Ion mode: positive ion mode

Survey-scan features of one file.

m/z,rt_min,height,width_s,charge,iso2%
552.553,14.22,4.1e0,5,-,-
113.017,14.23,3.6e1,42,-,-
158.962,14.23,1.4e1,5,-,-
137.968,14.23,1.0e1,8,-,-
564.538,14.23,6.1e0,8,-,-
114.017,14.24,9.1e0,17,-,-
596.612,14.24,8.1e0,3,-,-
715.215,14.24,4.4e0,4,-,-
244.887,14.25,1.2e1,3,-,-
273.179,14.25,8.1e0,6,-,-
245.878,14.26,2.0e1,3,-,-
113.962,14.26,1.9e1,6,-,-
338.340,14.26,9.1e0,9,-,-
448.262,14.27,1.7e1,5,-,-
532.395,14.27,8.1e0,4,-,-
114.013,14.27,8.1e0,4,-,-
539.195,14.27,2.5e1,9,-,-
483.281,14.27,8.1e0,5,-,-
606.612,14.27,6.1e0,6,-,-
248.870,14.27,4.1e0,4,-,-
112.960,14.28,9.1e0,5,-,-
185.992,14.29,9.5e0,7,-,-
538.554,14.29,8.1e0,4,-,-
623.610,14.29,5.1e0,4,-,-
149.023,14.30,3.0e0,5,-,-
256.912,14.31,1.0e1,5,-,-
115.966,14.32,2.9e1,13,-,-
186.984,14.32,3.1e1,6,-,-
245.882,14.32,1.8e1,6,-,-
112.410,14.34,3.5e0,4,-,-
313.275,14.35,1.3e1,5,-,-
137.965,14.35,1.2e1,11,-,-
448.253,14.36,1.8e1,6,-,-
399.325,14.36,7.3e0,6,-,-
286.910,14.37,1.3e1,6,-,-
246.887,14.37,6.1e0,5,-,-
284.915,14.38,2.7e1,6,-,-
117.959,14.38,9.3e0,8,-,-
100.961,14.38,7.1e0,4,-,-
539.198,14.38,2.3e1,4,-,-
101.508,14.38,1.3e1,11,-,-
101.011,14.38,1.1e1,7,-,-
144.989,14.39,1.4e1,4,-,-
156.990,14.39,1.3e1,9,-,-
576.556,14.39,7.1e0,6,-,-
141.959,14.41,2.3e1,11,-,-
580.579,14.41,1.0e1,4,-,-
100.011,14.42,1.9e1,4,-,-
140.959,14.42,8.6e0,4,-,-
101.071,14.43,2.1e1,14,-,-
505.254,14.43,1.8e1,8,-,-
271.099,14.43,1.0e1,8,-,-
524.518,14.43,7.1e0,6,-,-
284.915,14.43,2.7e1,5,-,-
102.508,14.43,4.1e0,4,-,-
163.986,14.43,3.0e0,4,-,-
102.135,14.44,6.2e0,5,-,-
378.349,14.45,8.1e0,5,-,-
115.967,14.46,2.6e1,11,-,-
241.891,14.46,1.9e1,4,-,-
314.280,14.46,7.1e0,3,-,-
537.187,14.46,6.1e0,7,-,-
145.957,14.47,2.5e1,3,-,-
639.123,14.47,1.0e1,5,-,-
165.997,14.48,1.2e1,3,-,-
147.952,14.48,4.1e0,5,-,-
223.992,14.49,3.3e1,6,-,-
128.958,14.49,6.1e0,4,-,-
369.176,14.49,6.1e0,4,-,-
313.279,14.49,3.1e1,8,-,-
364.354,14.50,6.1e0,4,-,-
554.581,14.50,4.1e0,6,-,-
207.013,14.50,3.0e0,5,-,-
622.624,14.51,8.1e0,3,-,-
188.984,14.52,1.0e1,3,-,-
568.580,14.52,6.1e0,5,-,-
100.014,14.53,1.9e1,22,-,-
101.009,14.53,1.2e1,5,-,-
487.365,14.53,8.1e0,3,-,-
160.988,14.53,5.1e0,3,-,-
163.991,14.53,5.1e0,4,-,-
273.172,14.54,7.1e0,6,-,-
130.975,14.55,4.1e0,5,-,-
165.990,14.56,1.9e1,22,-,-
541.193,14.56,1.5e1,4,-,-
540.536,14.56,7.1e0,5,-,-
552.556,14.57,1.5e1,6,-,-
443.355,14.57,5.1e0,5,-,-
113.965,14.58,1.4e1,11,-,-
632.624,14.58,6.1e0,4,-,-
111.960,14.58,6.1e0,4,-,-
630.616,14.58,5.1e0,3,-,-
154.973,14.59,9.9e0,4,-,-
546.493,14.59,8.1e0,4,-,-
260.895,14.59,4.1e0,3,-,-
544.495,14.59,3.0e0,5,-,-
115.965,14.60,2.5e1,12,-,-
145.955,14.60,2.3e1,8,-,-
142.992,14.60,2.2e1,3,-,-
286.908,14.60,2.1e1,7,-,-
485.315,14.60,6.1e0,5,-,-
223.989,14.60,3.5e1,4,-,-
270.099,14.60,2.0e1,5,-,-
101.075,14.60,1.8e1,3,-,-
258.918,14.60,8.1e0,4,-,-
524.505,14.60,7.1e0,6,-,-
311.260,14.61,1.6e1,3,-,-
183.968,14.61,1.0e1,6,-,-
101.510,14.62,1.3e1,13,-,-
149.023,14.62,1.1e1,6,-,-
117.964,14.62,1.1e1,3,-,-
284.910,14.63,3.2e1,6,-,-
566.535,14.63,7.1e0,4,-,-
102.127,14.64,1.0e1,4,-,-
521.478,14.65,9.1e0,3,-,-
114.007,14.66,5.1e0,3,-,-
539.186,14.67,2.9e1,10,-,-
356.841,14.67,5.1e0,4,-,-
311.265,14.68,1.8e1,11,-,-
440.414,14.68,4.1e0,5,-,-
117.960,14.69,1.2e1,4,-,-
160.983,14.69,7.1e0,4,-,-
591.571,14.69,4.1e0,6,-,-
158.961,14.70,1.7e1,4,-,-
338.353,14.70,1.2e1,3,-,-
467.277,14.70,1.0e1,4,-,-
302.978,14.70,8.1e0,6,-,-
537.176,14.70,4.1e0,3,-,-
520.481,14.71,9.1e0,4,-,-
522.500,14.71,1.1e1,9,-,-
293.886,14.71,5.1e0,7,-,-
574.540,14.71,4.8e0,5,-,-
113.968,14.73,1.1e1,7,-,-
408.373,14.73,6.1e0,5,-,-
518.459,14.73,6.1e0,2,-,-
538.530,14.75,9.1e0,5,-,-
128.953,14.75,7.1e0,4,-,-
558.497,14.75,6.1e0,4,-,-
110.021,14.76,1.5e1,2,-,-
480.467,14.76,1.2e1,5,-,-
548.540,14.76,8.1e0,5,-,-
102.127,14.76,1.2e1,6,-,-
290.604,14.76,7.1e0,5,-,-
478.438,14.76,6.1e0,4,-,-
677.658,14.76,5.1e0,4,-,-
662.661,14.78,9.1e0,4,-,-
270.100,14.79,1.4e1,8,-,-
454.450,14.79,7.1e0,4,-,-
114.015,14.80,1.1e1,4,-,-
622.643,14.80,9.1e0,3,-,-
101.965,14.80,4.1e0,5,-,-
650.660,14.81,1.0e1,3,-,-
611.631,14.81,5.1e0,7,-,-
505.260,14.82,2.0e1,3,-,-
101.965,14.82,4.1e0,5,-,-
142.992,14.82,2.4e1,10,-,-
146.979,14.82,7.9e0,5,-,-
465.273,14.83,3.6e1,6,-,-
256.916,14.84,1.5e1,5,-,-
144.986,14.85,2.5e1,9,-,-
102.132,14.85,1.3e1,6,-,-
624.660,14.85,1.1e1,7,-,-
539.540,14.85,8.1e0,5,-,-
592.597,14.86,1.4e1,5,-,-
634.645,14.86,9.1e0,5,-,-
112.087,14.86,7.6e0,5,-,-
112.417,14.86,4.1e0,3,-,-
113.965,14.87,1.3e1,5,-,-
677.683,14.87,3.0e0,4,-,-
114.018,14.87,1.3e1,3,-,-
553.562,14.87,9.1e0,7,-,-
524.525,14.88,1.7e1,7,-,-
637.319,14.88,1.5e1,4,-,-
154.971,14.88,1.1e1,6,-,-
491.752,14.88,4.1e0,3,-,-
465.258,14.89,3.4e1,4,-,-
521.492,14.89,9.1e0,5,-,-
282.924,14.89,9.1e0,5,-,-
109.520,14.89,7.1e0,4,-,-
478.414,14.89,5.9e0,6,-,-
101.071,14.90,2.9e1,20,-,-
158.975,14.90,1.6e1,4,-,-
526.434,14.90,8.9e0,4,-,-
625.667,14.90,7.1e0,3,-,-
138.979,14.91,2.0e1,5,-,-
215.894,14.91,7.1e0,4,-,-
674.639,14.92,8.1e0,5,-,-
598.629,14.92,7.2e0,2,-,-
594.610,14.92,1.9e1,7,-,-
630.597,14.92,9.1e0,5,-,-
620.610,14.93,1.3e1,4,-,-
244.893,14.94,2.0e1,5,-,-
575.543,14.95,8.9e0,4,-,-
569.566,14.95,7.1e0,5,-,-
138.987,14.96,2.2e1,3,-,-
482.463,14.96,1.8e1,6,-,-
146.985,14.96,1.6e1,5,-,-
466.261,14.96,1.2e1,5,-,-
609.596,14.96,6.1e0,3,-,-
114.017,14.97,2.0e1,7,-,-
